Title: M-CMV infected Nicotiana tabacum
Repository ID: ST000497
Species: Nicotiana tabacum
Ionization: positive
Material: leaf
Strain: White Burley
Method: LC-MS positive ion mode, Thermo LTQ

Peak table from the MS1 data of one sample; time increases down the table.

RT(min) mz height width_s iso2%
3.83 150.1 6.8e5 2 -
3.83 182.0 8.4e4 3 -
3.83 167.0 7.4e4 2 -
3.84 95.9 3.0e5 12 -
3.84 180.1 2.6e5 2 -
3.86 254.1 9.0e4 2 -
3.89 821.2 5.8e4 2 -
3.91 457.1 1.7e5 2 6
3.91 479.4 6.3e4 2 -
3.92 373.1 6.4e4 2 -
3.92 395.4 6.0e4 2 -
3.92 194.1 2.0e5 2 -
3.92 171.2 1.2e5 2 -
3.93 228.0 7.1e4 2 -
3.94 319.2 5.4e4 2 -
3.97 206.1 3.4e5 2 7
3.97 211.2 1.4e5 2 -
3.97 189.0 6.7e4 2 -
3.99 195.9 9.4e4 29 -
3.99 301.3 1.9e5 2 -
3.99 324.3 1.8e5 2 -
3.99 625.1 9.7e4 1 -
3.99 325.3 8.6e4 2 -
3.99 302.2 8.4e4 2 -
3.99 626.2 8.0e4 1 21
4.00 300.2 8.7e4 3 -
4.00 319.1 7.3e4 2 -
4.01 195.1 8.1e4 4 -
4.02 190.2 6.5e4 3 -
4.02 172.1 5.8e4 3 -
4.02 227.2 5.4e4 3 -
4.05 459.2 9.5e4 2 11
4.05 481.4 6.2e4 2 -
4.06 823.3 2.6e5 2 13
4.06 845.5 8.1e4 2 14
4.12 181.1 3.9e5 3 -
4.12 821.3 3.1e5 2 -
4.12 843.5 7.1e4 2 -
4.12 244.1 5.7e4 2 -
4.16 278.3 4.7e6 2 3
